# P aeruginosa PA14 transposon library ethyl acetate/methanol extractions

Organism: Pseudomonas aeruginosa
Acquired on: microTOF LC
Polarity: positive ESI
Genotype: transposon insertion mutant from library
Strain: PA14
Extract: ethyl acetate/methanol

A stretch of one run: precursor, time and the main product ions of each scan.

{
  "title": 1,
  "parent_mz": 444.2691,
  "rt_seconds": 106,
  "peaks": [[86.0921,7.0],[140.0746,36.8],[141.0701,10.0],[167.0910,19.0],[173.1343,10.6],[184.1069,28.6],[185.0954,24.8],[185.1659,9.0],[202.1197,29.0],[212.1085,25.8],[213.0932,16.8],[215.1423,100.0],[216.1430,14.0],[217.1215,12.2],[230.1145,71.0],[231.1194,13.8],[244.1275,33.8],[248.0085,9.8],[292.1216,7.4],[310.1485,11.6],[316.1869,9.4],[409.2029,12.4]]
}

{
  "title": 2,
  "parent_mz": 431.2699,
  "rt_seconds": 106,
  "peaks": [[70.0670,13.6],[86.0978,10.8],[110.0722,7.0],[118.0765,7.2],[130.0567,6.8],[146.0658,6.8],[173.0820,6.0],[187.1020,6.2],[188.0733,44.3],[195.0776,8.2],[199.1190,6.2],[200.1158,6.0],[217.1183,100.0],[218.1189,11.0],[219.1303,6.8],[245.1370,6.0],[270.1008,6.8],[288.1589,7.4],[296.1334,12.2],[302.1192,7.0],[329.1428,10.8],[333.1443,6.6]]
}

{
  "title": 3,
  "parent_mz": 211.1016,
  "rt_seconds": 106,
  "peaks": [[77.0419,2.9],[94.0515,3.4],[98.1058,3.9],[135.0909,4.0],[141.0596,3.9],[144.0733,3.4],[152.0767,5.2],[162.1010,3.2],[166.0607,3.0],[167.0890,3.7],[168.0702,100.0],[169.0745,12.9],[179.0527,4.3],[181.0797,8.1],[183.0951,31.1],[184.1007,4.4],[193.0739,3.4],[196.0655,41.2],[196.9993,4.9],[197.0679,3.0],[207.1279,3.3],[209.0864,3.9]]
}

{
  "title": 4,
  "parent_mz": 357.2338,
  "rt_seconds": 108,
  "peaks": [[70.0621,10.2],[84.0612,5.2],[102.0588,4.8],[118.0765,5.9],[130.0544,7.6],[131.0690,5.6],[136.0333,4.2],[141.0823,5.6],[146.0635,11.6],[147.0785,61.2],[148.0795,4.8],[155.0860,4.4],[166.1017,4.3],[171.0836,5.0],[179.1294,6.7],[183.1478,7.6],[188.0726,6.3],[198.1190,4.3],[227.0978,5.6],[244.1327,100.0],[245.1328,25.2],[312.1496,4.6]]
}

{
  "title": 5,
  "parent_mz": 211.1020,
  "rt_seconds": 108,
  "peaks": [[83.0627,7.1],[84.0940,2.7],[97.0417,2.9],[98.0615,2.9],[103.0528,3.3],[110.0721,4.0],[111.0775,3.1],[120.0795,3.5],[143.0575,2.7],[153.0686,3.3],[154.0720,3.1],[155.0670,3.2],[156.0798,7.3],[168.0694,100.0],[169.0715,13.1],[182.0807,2.5],[183.0936,45.3],[184.0938,5.3],[196.0649,30.9],[197.0723,12.6],[198.0652,10.9],[207.1278,2.9]]
}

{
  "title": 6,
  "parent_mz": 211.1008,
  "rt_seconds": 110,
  "peaks": [[91.0532,2.4],[98.0617,3.0],[110.0723,2.0],[131.0674,2.9],[140.0498,4.2],[141.0597,6.0],[143.0576,3.9],[144.0657,2.2],[166.0526,2.4],[167.0621,2.4],[168.0688,100.0],[169.0752,13.7],[181.0765,6.2],[182.0826,10.0],[183.0942,30.1],[184.0918,7.0],[192.0745,2.2],[193.0828,2.4],[194.0849,2.4],[196.0663,36.9],[196.1505,2.5],[197.0676,11.1]]
}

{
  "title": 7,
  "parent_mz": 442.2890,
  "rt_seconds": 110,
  "peaks": [[70.0629,2.3],[86.0989,3.8],[87.0537,4.4],[100.0790,2.3],[118.0627,3.2],[146.0654,2.7],[147.0753,6.8],[169.1271,2.3],[185.1675,9.3],[188.0729,2.5],[200.1520,3.2],[213.0882,19.6],[215.1342,5.4],[230.1166,100.0],[231.1211,13.4],[232.1201,6.0],[244.1299,20.8],[300.1395,3.3],[308.1202,2.4],[314.1350,3.0],[327.1385,2.3],[329.1855,2.7]]
}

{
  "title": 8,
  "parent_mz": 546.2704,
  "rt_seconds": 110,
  "peaks": [[84.0415,4.7],[148.0592,7.8],[152.0768,4.6],[169.1385,4.3],[185.0965,36.7],[187.1109,23.9],[188.1086,5.4],[205.0987,6.9],[213.0916,6.5],[215.1329,11.0],[230.1125,10.6],[235.0970,42.0],[241.0716,5.0],[255.1458,4.4],[283.1391,4.7],[298.1375,6.1],[313.1755,5.2],[314.1401,7.3],[332.1483,100.0],[333.1497,16.3],[336.1033,4.7],[423.1023,5.0]]
}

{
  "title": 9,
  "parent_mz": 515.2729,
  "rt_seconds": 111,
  "peaks": [[125.0755,6.3],[151.0802,7.0],[155.0806,29.2],[169.1034,7.3],[186.1265,35.4],[187.0712,5.4],[187.1422,10.3],[205.0822,10.1],[214.1198,7.9],[215.1355,7.4],[225.0957,6.0],[230.1151,6.0],[244.1293,14.1],[254.1389,5.4],[269.1067,6.5],[284.1267,9.5],[302.1384,100.0],[303.1354,12.6],[304.1834,6.2],[326.1486,5.4],[351.1220,5.7],[365.1983,6.5]]
}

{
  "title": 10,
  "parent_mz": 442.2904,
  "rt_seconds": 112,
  "peaks": [[70.0650,8.5],[86.0996,8.2],[133.0625,3.1],[173.1321,2.8],[185.1684,11.5],[213.0898,22.3],[214.0959,2.2],[227.1031,2.3],[230.1166,100.0],[231.1193,9.5],[233.0725,3.9],[244.1307,8.0]]
}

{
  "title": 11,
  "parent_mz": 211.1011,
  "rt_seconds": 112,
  "peaks": [[168.0700,100.0],[169.0743,19.4],[181.0785,2.3],[182.0859,3.9],[183.0938,38.1],[184.0983,6.6],[196.0654,41.7],[197.0667,12.7]]
}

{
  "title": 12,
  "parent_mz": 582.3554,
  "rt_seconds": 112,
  "peaks": [[84.0787,15.4],[129.1046,70.4],[180.0850,9.8],[195.0807,6.0],[208.1478,6.0],[212.1045,7.7],[215.1433,100.0],[216.1425,15.8],[239.1597,7.3],[240.1290,26.0],[241.1288,7.1],[254.1548,8.8],[325.2281,6.6],[333.1518,6.0],[343.2368,27.8],[344.2420,6.0],[351.1680,27.3],[352.1623,10.6],[368.1984,13.6],[465.2518,21.6],[466.2511,5.8],[536.3112,6.7]]
}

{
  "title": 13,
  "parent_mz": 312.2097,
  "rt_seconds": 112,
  "peaks": [[70.0633,7.7],[72.0841,7.1],[84.0825,5.2],[98.0618,6.7],[120.0798,5.2],[129.1065,5.8],[144.0582,7.3],[152.0534,6.0],[156.0005,5.6],[156.0802,7.7],[169.1361,20.2],[183.1530,5.0],[197.1371,7.5],[203.1027,5.2],[211.0823,9.0],[213.1251,100.0],[214.1276,12.3],[215.1357,6.1],[229.1297,6.1],[269.1071,5.8],[272.2004,5.2],[299.1138,5.2]]
}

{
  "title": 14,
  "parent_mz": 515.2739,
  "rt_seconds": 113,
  "peaks": [[74.0617,9.8],[129.1065,10.1],[147.0804,8.7],[150.0558,8.7],[155.0784,22.4],[169.0998,26.0],[173.1326,9.0],[180.0732,9.0],[186.1315,25.4],[187.0685,9.8],[205.0864,23.2],[214.1232,9.8],[215.1422,12.8],[227.0991,15.8],[241.1353,11.2],[244.1363,16.1],[261.1162,9.6],[266.0730,9.0],[284.1270,8.7],[302.1359,100.0],[303.1412,14.8],[415.2081,11.7]]
}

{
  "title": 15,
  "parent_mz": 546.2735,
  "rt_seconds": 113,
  "peaks": [[74.0617,11.0],[119.0845,25.9],[147.0726,11.6],[155.0784,11.3],[157.0931,10.4],[183.1185,11.0],[185.0897,32.0],[187.1096,19.5],[195.0810,24.7],[199.0986,10.7],[203.1076,30.8],[213.0890,16.8],[215.1418,100.0],[230.1172,52.7],[231.1064,14.3],[235.0949,26.8],[245.0837,23.2],[246.1454,10.7],[270.1223,10.4],[273.1371,10.4],[316.1831,11.6],[332.1509,29.0]]
}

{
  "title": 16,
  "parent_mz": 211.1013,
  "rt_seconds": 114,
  "peaks": [[167.0653,3.2],[168.0713,100.0],[169.0722,12.9],[181.0757,3.4],[182.0850,4.5],[183.0946,36.8],[184.0974,4.3],[192.0710,2.1],[193.0796,2.2],[196.0657,33.1],[197.0706,7.0]]
}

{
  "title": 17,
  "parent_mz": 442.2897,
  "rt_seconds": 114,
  "peaks": [[70.0658,6.4],[86.0992,2.1],[130.0571,2.8],[133.0604,4.4],[147.0774,13.4],[169.1359,2.7],[173.1315,11.9],[174.1322,3.6],[184.1119,2.1],[185.1651,5.9],[213.0941,10.9],[214.0950,2.1],[227.0979,14.8],[230.1162,100.0],[231.1180,11.9],[232.1221,3.0],[233.0704,10.0],[244.1321,39.6],[245.1337,6.9],[326.2014,3.7]]
}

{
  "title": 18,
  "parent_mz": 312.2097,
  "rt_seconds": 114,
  "peaks": [[70.0702,10.5],[71.0758,3.3],[112.0810,4.1],[116.0740,9.4],[149.9857,5.6],[150.0559,3.4],[152.0063,2.9],[167.0564,5.7],[169.1375,23.2],[191.0956,3.5],[193.1098,3.8],[201.1275,3.7],[210.0835,3.3],[213.1256,100.0],[214.1258,10.6],[215.0685,4.4],[221.0598,3.7],[253.1344,4.1],[262.1371,4.8],[263.0977,3.4],[269.1700,4.0],[289.1451,3.3]]
}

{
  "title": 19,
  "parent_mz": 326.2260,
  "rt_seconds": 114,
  "peaks": [[70.0658,6.2],[72.0841,5.6],[83.0513,4.7],[86.0991,11.5],[99.0616,3.9],[115.0901,3.5],[116.0715,8.7],[117.0816,4.1],[120.0589,3.7],[156.0723,4.0],[166.0663,4.3],[167.1553,3.6],[172.0473,5.5],[183.1445,4.8],[190.0257,4.1],[211.1472,6.5],[213.1258,100.0],[214.1308,12.5],[229.1690,5.5],[273.1373,4.0],[292.0897,3.7],[324.2703,4.8]]
}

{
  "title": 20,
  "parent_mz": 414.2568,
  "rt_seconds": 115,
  "peaks": [[70.0638,8.3],[72.0841,8.6],[101.0764,7.8],[110.0792,11.1],[130.0514,31.1],[135.0542,9.6],[143.1172,33.2],[147.0786,76.4],[171.1160,9.3],[212.1023,10.9],[213.1221,51.6],[214.1294,13.0],[215.1392,10.1],[219.1120,9.8],[227.1083,25.9],[228.1089,9.6],[244.1339,100.0],[245.1366,32.9],[254.1292,8.0],[262.1164,9.1],[312.1843,10.6],[408.1860,8.3]]
}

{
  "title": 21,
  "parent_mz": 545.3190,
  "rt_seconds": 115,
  "peaks": [[70.0692,8.2],[74.0606,6.8],[84.0475,9.0],[119.0837,27.1],[140.0701,5.0],[178.0482,8.6],[181.1012,6.8],[185.0904,7.7],[195.0865,8.9],[199.1076,15.9],[212.1088,6.4],[213.1153,6.4],[215.1421,100.0],[216.1481,12.5],[230.1163,87.7],[244.1329,6.2],[296.1209,10.2],[298.1774,9.5],[314.1371,5.5],[316.1884,22.8],[317.1911,5.2],[331.1632,17.2]]
}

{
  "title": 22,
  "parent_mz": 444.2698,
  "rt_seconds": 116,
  "peaks": [[70.0652,6.8],[86.0973,12.5],[130.0581,9.6],[147.0813,21.6],[173.1293,22.4],[185.0902,3.9],[185.1703,11.5],[196.1506,3.7],[197.1249,5.3],[201.1225,6.3],[213.0901,23.0],[215.1390,3.9],[227.1061,19.8],[228.1036,5.3],[230.1154,58.1],[231.1093,5.0],[232.1240,7.7],[233.0738,5.4],[244.1299,100.0],[245.1325,11.0],[327.6532,4.8],[332.1566,3.8]]
}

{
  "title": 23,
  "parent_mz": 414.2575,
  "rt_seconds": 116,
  "peaks": [[70.0659,8.9],[71.0728,2.6],[86.0990,4.1],[116.0722,2.4],[121.0876,2.7],[130.0502,6.5],[143.1213,11.8],[147.0782,47.0],[148.0869,2.5],[149.0892,3.1],[188.0415,3.8],[189.1356,3.4],[197.1338,2.6],[199.1165,5.2],[203.1007,3.8],[213.1253,10.6],[214.1270,3.3],[227.1045,20.1],[235.1119,2.5],[244.1303,100.0],[245.1359,12.6],[261.1676,3.2]]
}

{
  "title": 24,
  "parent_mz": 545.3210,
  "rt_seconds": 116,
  "peaks": [[70.0691,5.5],[74.0617,9.2],[119.0824,5.3],[171.1132,6.4],[181.0853,5.7],[186.0950,5.4],[195.0771,9.3],[199.1101,10.1],[202.1252,5.7],[212.1028,5.3],[213.0907,6.0],[214.0838,6.1],[215.1417,100.0],[216.1459,10.4],[227.1047,5.2],[230.1155,63.3],[231.1202,6.6],[244.1244,6.3],[298.1746,10.6],[316.1903,14.8],[331.1633,20.3],[332.1546,6.5]]
}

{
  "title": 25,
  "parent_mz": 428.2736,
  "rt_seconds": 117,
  "peaks": [[70.0691,4.6],[71.0703,4.6],[129.0702,4.9],[130.0496,5.5],[147.0777,25.1],[167.0809,3.9],[169.1304,3.9],[183.1481,13.3],[195.1121,6.1],[198.1284,10.3],[211.1401,6.2],[212.1392,3.9],[213.1191,4.8],[217.1220,22.4],[227.1020,3.8],[229.1591,6.2],[244.1314,100.0],[276.1580,4.4],[279.0466,4.4],[281.0946,3.8],[314.1765,11.2],[391.2004,4.4]]
}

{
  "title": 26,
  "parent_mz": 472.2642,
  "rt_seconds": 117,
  "peaks": [[84.0458,19.6],[102.0618,11.2],[118.0836,10.6],[159.0804,10.9],[180.1170,16.0],[181.0980,100.0],[183.1121,28.0],[198.1248,10.6],[199.1094,14.8],[208.1072,62.5],[209.0972,28.3],[227.0936,12.6],[228.0798,11.5],[229.1144,65.8],[244.1288,12.3],[261.1205,11.2],[262.1058,12.0],[338.1458,11.2],[344.1683,25.5],[355.1625,30.8],[454.2316,31.6],[455.2364,12.9]]
}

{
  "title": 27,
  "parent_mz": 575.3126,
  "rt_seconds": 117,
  "peaks": [[72.0786,9.3],[102.0590,12.3],[120.0867,18.0],[187.1096,12.1],[201.1310,9.8],[216.0936,12.1],[217.1355,68.6],[226.1195,31.2],[229.1025,8.4],[234.1165,37.6],[244.1295,31.0],[245.1305,40.6],[300.1397,8.7],[314.1310,16.2],[319.1597,8.9],[323.1738,13.0],[331.1602,32.1],[332.1566,11.6],[411.1760,10.5],[428.2113,100.0],[429.2185,31.4],[470.2489,11.6]]
}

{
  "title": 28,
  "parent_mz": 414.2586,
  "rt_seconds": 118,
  "peaks": [[70.0678,12.4],[71.0703,2.7],[86.0992,10.5],[130.0526,11.7],[143.1199,9.2],[147.0789,42.2],[171.1489,5.3],[198.1210,2.4],[213.1258,23.8],[215.1277,2.1],[227.1040,11.5],[244.1321,100.0],[245.1271,13.1],[312.2064,2.1]]
}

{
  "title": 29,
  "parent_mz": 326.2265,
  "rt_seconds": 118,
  "peaks": [[70.0667,17.3],[86.0990,14.3],[98.0617,5.8],[114.9259,7.8],[116.0736,8.1],[120.0479,5.8],[169.1303,6.5],[172.0440,6.8],[173.0990,5.0],[174.0731,4.9],[175.1174,7.0],[183.1529,8.8],[190.0307,6.0],[213.1264,100.0],[215.1346,4.9],[229.1717,7.6],[232.1502,6.5],[261.1263,6.3],[267.0927,5.7],[280.1335,6.2],[283.1178,7.6],[316.7275,5.7]]
}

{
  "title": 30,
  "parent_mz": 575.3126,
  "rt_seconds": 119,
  "peaks": [[70.0655,19.3],[120.0834,14.2],[126.0621,30.3],[198.1283,22.7],[217.1338,61.5],[219.1494,14.5],[221.1069,13.3],[226.1243,43.6],[227.1240,13.3],[231.0638,11.0],[234.1073,24.4],[244.1310,28.3],[245.1314,59.5],[249.1594,13.0],[259.1388,14.2],[323.1719,11.9],[331.1633,66.0],[332.1548,21.5],[393.1441,13.6],[428.2114,100.0],[429.2233,32.0],[442.2455,12.5]]
}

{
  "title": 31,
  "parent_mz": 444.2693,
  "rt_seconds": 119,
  "peaks": [[70.0637,5.7],[86.0963,5.2],[130.0467,5.0],[147.0786,12.0],[155.0783,4.0],[169.1388,6.2],[173.1281,7.0],[196.0799,4.1],[199.1043,7.5],[211.1006,4.9],[212.1020,4.0],[213.0930,13.0],[215.1389,4.7],[227.1023,9.2],[230.1175,12.7],[231.1006,23.0],[233.1013,5.4],[244.1310,100.0],[245.1238,11.5],[246.1236,4.2],[276.0308,4.4],[312.0938,4.1]]
}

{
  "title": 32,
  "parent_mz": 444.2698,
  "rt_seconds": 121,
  "peaks": [[70.0654,6.9],[84.0464,3.5],[86.1050,5.8],[130.0538,12.5],[141.1356,3.5],[147.0808,33.9],[173.1304,18.3],[175.1219,3.5],[184.1463,4.3],[185.0903,3.6],[186.1758,3.5],[197.1271,6.9],[213.1087,6.5],[227.1057,11.8],[230.1134,4.1],[231.0997,12.0],[244.1316,100.0],[245.1257,14.4],[263.1115,6.3],[297.1988,4.3],[328.1496,6.7],[330.0922,4.1]]
}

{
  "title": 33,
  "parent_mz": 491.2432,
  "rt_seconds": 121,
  "peaks": [[101.0250,9.2],[120.0813,10.5],[136.0422,9.2],[148.0635,7.4],[154.0552,13.1],[171.0779,23.0],[181.0974,8.7],[182.0458,62.0],[183.1513,5.6],[217.1276,10.1],[226.1204,5.5],[229.1569,100.0],[230.1577,11.4],[244.1319,39.6],[245.1313,12.7],[246.0478,12.7],[249.1646,5.0],[263.0728,6.9],[273.1160,5.1],[341.1812,15.8],[342.1874,8.2],[427.2228,8.6]]
}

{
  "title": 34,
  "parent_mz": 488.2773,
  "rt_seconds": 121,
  "peaks": [[70.0655,12.6],[102.0567,10.4],[120.0845,18.5],[153.0713,13.0],[154.0562,17.9],[171.0809,22.2],[181.0913,24.2],[182.0467,39.0],[183.1501,12.6],[215.1390,12.8],[217.1372,31.9],[229.1559,100.0],[230.1492,11.6],[233.1225,10.0],[244.1327,50.4],[245.1245,28.2],[258.1140,16.1],[261.1234,9.1],[263.0688,10.4],[312.2066,9.4],[341.1804,54.1],[342.1860,23.2]]
}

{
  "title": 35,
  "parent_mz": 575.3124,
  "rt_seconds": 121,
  "peaks": [[120.0851,25.5],[195.1136,11.7],[197.1339,11.1],[199.0716,11.7],[203.1088,12.3],[216.1005,40.3],[217.1350,80.0],[218.1298,28.0],[226.1150,43.7],[234.1125,12.6],[244.1334,20.6],[245.1313,72.6],[305.1852,11.1],[314.1404,18.5],[331.1616,47.1],[332.1664,11.4],[333.2146,12.3],[346.1003,13.5],[360.1492,12.9],[373.1877,13.2],[428.2154,100.0],[429.2247,20.6]]
}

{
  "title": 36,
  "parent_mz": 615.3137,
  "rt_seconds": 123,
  "peaks": [[129.1058,11.4],[150.0595,7.9],[182.1022,3.1],[205.1031,2.8],[209.0945,9.3],[222.1253,16.1],[240.1342,11.4],[247.1136,100.0],[248.1175,11.3],[249.1076,2.7],[286.1402,2.6],[309.1957,3.4],[323.1686,3.1],[333.1592,2.5],[341.1771,2.6],[351.1665,10.7],[358.1458,3.1],[369.1769,16.3],[370.1740,4.5],[386.1714,2.4],[521.2825,3.3],[597.2736,2.1]]
}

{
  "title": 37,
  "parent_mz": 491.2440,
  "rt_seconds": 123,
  "peaks": [[70.0672,13.6],[86.0991,16.3],[100.1110,11.6],[101.0273,19.9],[120.0831,24.9],[126.0613,16.6],[158.1013,10.2],[167.1223,19.4],[171.0770,35.4],[182.0475,53.2],[183.1530,16.3],[213.1245,16.1],[215.1344,15.8],[217.1372,37.4],[224.0885,10.8],[229.1539,100.0],[230.1521,13.0],[244.1319,90.6],[245.1327,44.0],[261.1060,10.5],[263.0798,17.7],[341.1850,72.0]]
}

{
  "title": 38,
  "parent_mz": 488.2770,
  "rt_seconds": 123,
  "peaks": [[70.0714,9.1],[116.0768,9.1],[120.0845,15.6],[130.0686,9.1],[147.0764,23.4],[153.0611,9.9],[171.0841,17.4],[182.0469,18.7],[183.1444,14.3],[215.1485,10.9],[217.1390,60.0],[218.1401,11.7],[223.0733,10.1],[227.0991,9.6],[229.1559,65.2],[230.1554,12.7],[240.0932,14.3],[244.1297,100.0],[245.1331,31.7],[324.1669,12.5],[341.1833,83.1],[342.1857,9.4]]
}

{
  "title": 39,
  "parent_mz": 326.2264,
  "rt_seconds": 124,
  "peaks": [[68.0512,2.6],[70.0688,18.9],[86.0993,12.5],[98.0649,3.0],[116.0741,16.0],[117.0746,2.8],[126.0541,2.8],[169.0974,2.9],[183.1492,5.3],[184.0599,2.5],[190.0309,7.4],[197.1250,2.6],[208.1245,2.9],[213.1243,100.0],[214.1248,20.3],[215.1379,3.5],[229.1568,3.8],[244.1695,2.8],[272.1608,2.5],[283.0966,2.8],[287.0819,2.8],[322.1732,2.9]]
}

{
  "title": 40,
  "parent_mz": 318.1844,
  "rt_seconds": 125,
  "peaks": [[70.0628,21.9],[84.0836,23.9],[91.0594,13.3],[120.0798,22.6],[129.0993,14.0],[130.0714,18.9],[135.0986,13.0],[147.1199,14.3],[153.1032,47.5],[173.1297,41.5],[181.0916,14.0],[182.0665,20.6],[203.1207,18.9],[217.1350,17.3],[226.1720,12.6],[227.1202,94.7],[244.1683,31.9],[245.1720,16.6],[255.1135,19.3],[269.0758,12.6],[300.1754,100.0],[301.1753,46.5]]
}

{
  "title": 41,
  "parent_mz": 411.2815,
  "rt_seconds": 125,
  "peaks": [[70.0691,11.1],[88.0378,6.5],[102.0526,6.8],[116.0768,6.5],[130.0497,4.6],[132.0856,4.4],[143.1189,4.6],[144.0812,4.9],[171.1523,17.4],[172.1445,5.1],[180.1208,5.6],[182.0764,5.3],[195.1255,5.3],[198.1285,5.4],[199.1077,8.9],[212.1323,5.8],[213.1263,100.0],[214.1315,14.2],[227.1009,6.1],[244.1319,4.7],[271.0974,6.7],[335.2423,9.8]]
}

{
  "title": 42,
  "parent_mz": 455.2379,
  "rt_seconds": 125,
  "peaks": [[70.0657,8.0],[84.0475,12.5],[122.0575,4.7],[166.0528,4.2],[167.0872,4.4],[169.1330,11.3],[181.1005,7.2],[195.0840,8.5],[197.1339,4.6],[213.1009,7.3],[215.1418,100.0],[216.1416,10.3],[226.0629,4.3],[240.9532,6.3],[241.0862,6.0],[243.1348,7.2],[244.1296,8.2],[246.1224,4.2],[292.1239,5.7],[333.0403,4.3],[343.1513,5.9],[438.1558,4.3]]
}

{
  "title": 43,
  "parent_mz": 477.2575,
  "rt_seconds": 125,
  "peaks": [[70.0638,8.9],[150.0543,25.8],[151.0663,36.6],[157.1014,14.2],[158.1081,8.9],[168.0649,27.4],[181.1058,8.9],[183.1013,9.2],[186.1063,11.3],[197.1310,14.7],[200.0712,9.5],[214.0551,48.4],[215.1391,19.7],[216.1125,14.0],[229.1566,100.0],[230.1574,28.7],[237.1226,24.2],[249.0904,20.8],[263.0688,19.2],[298.1336,8.9],[315.2096,9.2],[378.1306,25.3]]
}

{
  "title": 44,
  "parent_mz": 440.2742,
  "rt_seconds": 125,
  "peaks": [[140.1002,8.3],[155.0864,7.4],[167.0888,33.1],[170.1267,8.3],[171.0630,8.9],[183.1528,27.8],[185.1077,10.8],[187.1076,16.1],[196.0644,14.8],[211.1480,13.6],[212.1043,100.0],[213.0942,19.3],[227.1103,10.6],[229.1551,15.5],[230.1213,40.0],[244.1496,9.5],[253.0938,8.3],[305.0071,7.4],[309.1478,10.2],[310.1425,9.1],[326.2040,9.1],[327.1721,26.5]]
}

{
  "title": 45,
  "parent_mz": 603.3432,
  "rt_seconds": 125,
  "peaks": [[70.0691,6.4],[136.0782,9.6],[147.0804,24.5],[169.1351,14.9],[170.1384,6.0],[181.0973,6.4],[183.1013,6.2],[197.1313,31.2],[215.1400,12.0],[227.1047,15.2],[233.1291,9.9],[244.1328,100.0],[246.1324,8.7],[261.1241,16.3],[327.1685,6.7],[358.1683,6.5],[360.1957,6.8],[392.1846,6.1],[407.1920,23.1],[408.1987,7.6],[441.2284,6.4],[504.2412,6.4]]
}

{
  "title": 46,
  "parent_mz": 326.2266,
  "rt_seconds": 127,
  "peaks": [[70.0693,15.7],[86.1000,12.2],[98.0619,5.4],[116.0736,11.4],[120.0450,2.8],[121.0667,3.5],[147.0626,2.6],[167.1554,2.8],[172.0481,5.5],[173.0490,2.9],[179.0788,2.8],[180.0525,3.2],[180.1124,2.6],[181.1060,3.9],[182.0508,2.7],[183.1524,21.0],[184.1638,4.3],[213.1266,100.0],[214.1287,7.8],[215.1446,7.6],[229.1583,7.9],[252.1721,4.0]]
}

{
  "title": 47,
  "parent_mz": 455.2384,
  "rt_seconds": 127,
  "peaks": [[70.0648,13.3],[86.0992,3.9],[102.0569,9.9],[129.0678,5.4],[152.0771,5.3],[167.0821,15.4],[168.0841,4.3],[169.1367,7.7],[175.0924,3.5],[181.0974,10.3],[183.1517,14.2],[195.0800,11.9],[198.1441,4.0],[213.0893,11.8],[215.1430,100.0],[216.1466,11.8],[241.0824,5.3],[245.1100,4.6],[254.0379,4.4],[275.1425,3.8],[281.1044,5.3],[292.1311,4.5]]
}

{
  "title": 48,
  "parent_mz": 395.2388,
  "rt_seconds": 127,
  "peaks": [[70.0629,10.3],[86.1001,11.8],[110.0746,71.0],[120.0844,15.4],[155.0957,50.0],[183.1483,12.3],[199.1078,10.0],[205.1062,14.1],[208.1159,11.0],[213.1247,10.0],[216.1314,11.0],[217.1217,45.4],[221.1105,11.8],[228.1090,11.3],[248.1165,17.9],[249.0971,31.3],[266.1300,100.0],[267.1333,19.5],[330.6834,10.3],[339.2058,10.0],[345.1693,13.6],[363.1811,21.5]]
}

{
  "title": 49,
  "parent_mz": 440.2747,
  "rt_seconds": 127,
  "peaks": [[86.0992,15.2],[167.0852,19.6],[169.1355,28.0],[171.0809,15.2],[178.0482,13.0],[183.1528,43.8],[184.1146,32.6],[185.1113,13.4],[195.0742,21.7],[196.0659,40.4],[197.1302,24.8],[211.1457,60.0],[212.1070,100.0],[213.1135,13.4],[229.1537,77.0],[230.1207,36.6],[293.1147,12.7],[310.1507,18.6],[311.1492,16.8],[326.2099,56.5],[327.1714,39.5],[328.1662,12.7]]
}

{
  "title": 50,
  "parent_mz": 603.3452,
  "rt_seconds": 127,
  "peaks": [[70.0656,2.8],[130.0546,2.1],[136.0767,6.6],[147.0784,17.0],[169.1354,9.3],[197.1298,16.3],[198.1287,2.4],[215.1449,4.5],[227.1109,3.3],[233.1270,5.5],[244.1316,100.0],[245.1370,8.6],[246.1322,4.2],[261.1255,6.7],[326.1742,3.8],[360.1962,3.8],[407.1901,4.2],[408.2084,2.2],[504.2388,2.1],[505.2411,2.2]]
}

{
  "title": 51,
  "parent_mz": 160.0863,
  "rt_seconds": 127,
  "peaks": [[76.0329,17.9],[77.0392,33.6],[90.0527,15.7],[95.0495,67.9],[101.0315,23.9],[105.0497,36.6],[116.0494,32.8],[117.0610,100.0],[118.0632,44.8],[121.0457,17.2],[130.0669,23.9],[131.0767,17.2],[140.0475,41.8],[142.0686,39.5],[144.0553,28.3],[145.0546,14.9],[158.1095,19.4]]
}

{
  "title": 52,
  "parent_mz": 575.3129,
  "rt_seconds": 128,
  "peaks": [[120.0839,20.6],[173.1245,12.1],[195.1134,8.7],[198.1240,13.4],[213.1217,18.3],[215.1398,14.1],[217.1360,100.0],[226.1246,18.6],[231.1155,18.8],[234.1088,13.6],[244.1352,16.8],[245.1254,49.7],[246.1257,21.3],[272.1166,8.9],[305.1632,12.1],[317.6816,8.9],[331.1606,41.6],[341.1773,13.9],[428.2154,68.9],[429.2056,15.7],[430.2127,8.9],[575.3050,11.6]]
}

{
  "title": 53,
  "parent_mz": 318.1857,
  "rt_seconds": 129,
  "peaks": [[70.0672,9.1],[84.0827,27.0],[120.0845,14.7],[125.0729,14.5],[129.1081,7.0],[130.0760,7.0],[135.0913,11.8],[147.1175,12.9],[153.1035,10.8],[181.0956,19.8],[182.0983,7.1],[199.1160,9.4],[203.1189,11.6],[217.1387,12.5],[227.1221,49.4],[228.1247,8.5],[244.1679,28.7],[245.1619,7.9],[255.1242,12.3],[283.1536,6.8],[300.1718,100.0],[301.1763,24.5]]
}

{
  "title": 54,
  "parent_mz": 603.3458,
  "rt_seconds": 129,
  "peaks": [[126.0543,2.4],[136.0789,7.4],[147.0797,12.5],[169.1353,10.7],[197.1305,12.9],[227.1047,6.1],[233.1351,7.4],[244.1328,100.0],[245.1337,7.9],[261.1253,4.9],[360.1927,5.4],[407.1965,5.0],[504.2512,5.2]]
}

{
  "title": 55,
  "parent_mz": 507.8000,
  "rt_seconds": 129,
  "peaks": [[70.0667,13.0],[110.0729,21.8],[181.0985,31.3],[183.1533,14.2],[191.0828,15.0],[208.1128,17.6],[217.1215,100.0],[218.1236,21.9],[235.1227,23.0],[237.1204,44.7],[246.1250,19.5],[266.1263,48.2],[296.1566,13.3],[314.1735,96.3],[328.6810,30.6],[345.1671,17.5],[346.1533,37.0],[363.1808,38.4],[446.2181,16.9],[474.2117,24.3],[476.2621,15.6],[491.2406,31.3]]
}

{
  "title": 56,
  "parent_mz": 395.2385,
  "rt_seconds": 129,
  "peaks": [[70.0671,17.7],[110.0743,38.1],[155.0932,52.6],[203.0939,10.9],[206.1331,9.0],[211.1375,10.5],[217.1219,62.1],[220.1228,12.2],[221.1049,11.6],[225.1442,8.8],[235.1155,12.6],[239.1316,8.8],[245.1189,14.1],[248.1182,16.0],[249.1015,26.5],[250.1015,13.9],[266.1265,100.0],[267.1263,12.0],[300.1514,16.8],[314.1743,12.4],[322.1736,14.5],[328.1466,11.2]]
}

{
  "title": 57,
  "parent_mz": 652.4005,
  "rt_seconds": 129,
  "peaks": [[181.1003,7.1],[207.1034,4.5],[208.1110,10.7],[209.0969,8.1],[213.1251,3.2],[217.1201,25.6],[218.1240,4.8],[226.1202,5.9],[276.1748,7.0],[294.1815,2.9],[296.1643,3.1],[314.1733,100.0],[315.1761,19.4],[321.1923,8.5],[322.1788,8.8],[323.1824,3.3],[339.2004,24.2],[340.2025,3.0],[391.2345,3.8],[427.2545,5.8],[634.3563,9.1],[635.3484,3.8]]
}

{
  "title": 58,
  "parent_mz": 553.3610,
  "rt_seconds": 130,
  "peaks": [[147.0793,9.2],[148.0795,3.4],[169.1376,4.9],[173.1329,4.1],[183.1512,11.7],[198.1265,4.1],[211.1461,16.9],[212.1089,8.0],[217.1226,5.7],[227.1092,11.3],[229.1564,8.8],[235.0783,3.0],[244.1312,100.0],[245.1315,8.2],[246.1358,4.7],[266.1317,3.7],[310.2174,3.0],[311.1381,3.7],[314.1698,3.3],[322.1230,3.2],[343.1962,6.1],[407.2575,3.9]]
}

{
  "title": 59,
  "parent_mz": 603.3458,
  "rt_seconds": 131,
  "peaks": [[70.0683,2.9],[130.0533,2.1],[136.0790,5.4],[147.0797,14.0],[169.1361,9.2],[197.1299,15.8],[227.1056,6.1],[233.1319,13.4],[244.1333,100.0],[245.1342,10.2],[261.1248,8.0],[360.1922,6.5],[407.1959,10.5],[504.2449,4.9]]
}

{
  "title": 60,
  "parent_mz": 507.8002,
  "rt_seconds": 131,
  "peaks": [[155.0972,26.7],[181.1057,15.8],[191.0826,21.3],[195.1141,12.7],[209.0997,14.4],[217.1203,100.0],[218.1249,13.9],[235.1189,19.0],[249.1009,11.8],[266.1250,33.4],[272.1414,12.5],[300.1458,13.9],[314.1725,80.9],[315.1789,23.0],[328.1777,17.1],[345.1693,22.7],[346.1544,28.2],[347.1592,11.6],[363.1765,60.8],[473.2291,26.0],[474.2127,42.9],[491.2390,11.5]]
}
